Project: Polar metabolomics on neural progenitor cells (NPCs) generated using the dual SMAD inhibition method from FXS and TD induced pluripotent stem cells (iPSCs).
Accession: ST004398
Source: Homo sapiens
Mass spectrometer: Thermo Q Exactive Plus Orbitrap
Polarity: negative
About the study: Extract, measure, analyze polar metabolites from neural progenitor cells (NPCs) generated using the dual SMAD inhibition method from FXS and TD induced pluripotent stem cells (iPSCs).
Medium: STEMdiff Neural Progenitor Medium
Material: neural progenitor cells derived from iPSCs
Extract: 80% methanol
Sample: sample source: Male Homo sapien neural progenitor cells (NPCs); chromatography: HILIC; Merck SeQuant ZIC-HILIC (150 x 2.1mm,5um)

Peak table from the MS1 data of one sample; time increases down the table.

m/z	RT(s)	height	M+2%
84.019	669	3.7e5	-
218.068	669	3.5e5	-
148.062	669	3.0e5	-
172.051	669	2.9e5	-
170.046	669	2.8e5	-
123.030	669	2.7e5	-
190.061	669	2.7e5	-
79.029	669	2.7e5	-
153.029	669	2.7e5	-
124.014	669	2.5e5	-
182.056	669	2.4e5	-
215.068	669	2.2e5	-
164.057	669	2.1e5	-
178.072	669	2.1e5	-
164.065	669	2.0e5	-
156.040	669	1.9e5	-
135.038	669	1.8e5	-
108.032	669	1.7e5	-
194.056	669	1.6e5	-
216.052	669	1.6e5	-
123.066	669	1.6e5	-
188.065	669	1.5e5	-
176.065	669	1.4e5	-
152.082	669	1.4e5	-
360.971	669	8.7e5	3
398.956	669	3.2e5	-
480.931	669	1.9e5	-
168.990	670	4.5e5	-
205.035	670	2.6e5	-
192.066	672	2.0e5	-
604.071	672	3.9e5	7
251.470	673	1.4e5	-
238.910	675	1.5e5	-
314.880	676	1.5e5	-
481.978	678	5.6e5	-
176.935	678	5.4e5	-
175.024	679	2.7e5	-
220.899	679	1.8e5	-
124.014	679	1.7e5	-
217.084	679	1.6e5	-
204.052	679	1.4e5	-
109.003	681	2.2e5	-
216.052	681	1.4e5	-
139.014	681	1.3e5	-
155.035	682	2.6e5	-
143.035	682	2.4e5	-
369.000	682	2.3e5	-
402.045	682	2.2e5	-
164.057	682	1.9e5	-
220.084	682	1.5e5	-
195.051	682	1.4e5	-
286.068	683	4.4e5	-
402.057	683	3.6e5	-
106.048	691	1.6e5	-
238.898	691	1.3e5	-
234.914	692	3.5e5	-
136.961	692	2.2e5	-
220.084	692	1.5e5	-
444.070	694	1.3e5	-
136.948	695	3.7e5	-
131.081	695	1.8e5	-
182.963	695	1.7e5	-
252.924	695	4.6e5	-
464.098	698	2.1e5	-
304.061	699	7.7e5	4
152.082	699	1.4e5	-
122.032	699	1.4e5	-
167.045	701	1.5e5	-
85.039	701	1.3e5	-
260.892	701	1.3e5	-
330.902	702	1.4e5	-
158.943	704	3.8e5	-
312.891	704	2.2e5	-
404.131	705	1.6e5	-
129.037	705	1.5e5	-
118.950	706	2.7e5	-
140.964	706	1.9e5	-
148.062	708	2.0e5	-
146.046	708	1.5e5	-
254.991	708	1.5e5	-
119.035	708	1.5e5	-
215.068	708	1.4e5	-
139.014	709	1.7e5	-
164.057	709	1.5e5	-
79.029	709	1.5e5	-
217.084	709	1.3e5	-
112.003	709	1.3e5	-
248.023	711	3.0e5	-
118.003	711	2.2e5	-
76.987	711	2.2e5	-
204.033	711	1.8e5	-
206.068	711	1.6e5	-
72.992	711	1.6e5	-
144.019	711	1.6e5	-
123.038	711	1.4e5	-
176.065	711	1.4e5	-
126.055	711	1.4e5	-
163.050	711	1.3e5	-
192.041	711	1.3e5	-
215.057	711	1.3e5	-
123.066	711	1.2e5	-
237.007	714	2.7e5	-
234.872	714	1.3e5	-
579.028	714	6.9e5	5
521.984	715	3.7e5	4
386.034	717	3.8e5	8
265.148	717	2.3e5	-
192.919	717	1.2e5	-
240.871	718	2.1e5	-
233.030	719	2.5e5	-
117.020	721	4.2e5	-
155.035	721	2.0e5	-
118.003	721	1.9e5	-
170.046	721	1.8e5	-
212.057	721	1.7e5	-
206.068	721	1.6e5	-
145.013	721	1.6e5	-
194.056	721	1.6e5	-
152.926	721	1.6e5	-
215.057	721	1.5e5	-
144.019	721	1.4e5	-
163.050	721	1.4e5	-
188.046	721	1.3e5	-
197.057	721	1.3e5	-
186.066	721	1.2e5	-
215.068	722	1.4e5	-
224.916	725	1.8e5	-
187.073	728	1.5e5	-
194.056	728	1.4e5	-
325.185	730	2.9e5	-
162.959	730	2.4e5	-
311.169	731	2.1e5	-
170.996	732	2.3e5	-
196.928	732	1.7e5	-
115.029	734	1.4e5	-
176.941	737	3.0e5	-
215.068	738	1.3e5	-
153.066	740	4.9e5	-
169.097	740	1.5e5	-
119.035	740	1.4e5	-
187.073	740	1.4e5	-
71.012	740	1.4e5	-
201.089	740	1.2e5	-
129.029	740	1.2e5	-
76.987	740	1.2e5	-
118.003	741	2.4e5	-
109.003	741	1.9e5	-
215.057	741	1.5e5	-
323.146	741	1.5e5	-
144.019	741	1.3e5	-
180.957	743	1.7e5	-
208.934	743	1.7e5	-
156.942	743	1.3e5	-
122.966	744	1.5e5	-
173.957	744	1.2e5	-
232.925	745	1.5e5	-
154.946	747	3.1e5	-
186.066	747	1.3e5	-
197.057	747	1.3e5	-
187.097	747	1.3e5	-
192.066	747	1.2e5	-
145.097	750	1.1e6	-
92.024	751	1.2e6	-
105.044	751	1.0e6	-
483.987	753	1.2e5	-
440.008	754	2.1e5	-
502.014	754	6.2e5	-
216.051	755	9.6e5	-
424.036	755	6.8e5	-
111.007	755	5.7e5	-
146.045	755	2.4e5	-
419.988	755	2.3e5	-
641.132	755	2.2e5	-
173.008	755	1.9e5	-
328.048	756	2.5e5	-
358.018	756	1.9e5	-
159.526	757	1.1e6	-
663.115	757	9.2e5	-
196.062	757	5.7e5	-
228.089	757	5.7e5	-
176.046	757	5.7e5	-
440.021	757	5.3e5	-
284.041	757	4.7e5	-
225.089	757	4.5e5	-
232.084	757	4.0e5	-
255.100	757	3.9e5	-
241.084	757	3.7e5	-
226.073	757	3.7e5	-
243.100	757	3.6e5	-
242.104	757	3.4e5	-
462.004	757	3.2e5	-
230.104	757	3.1e5	-
239.105	757	2.9e5	-
244.084	757	2.9e5	-
230.068	757	2.9e5	-
227.105	757	2.5e5	-
192.077	757	2.4e5	-
132.038	757	2.4e5	-
685.098	757	2.4e5	-
178.072	757	2.4e5	-
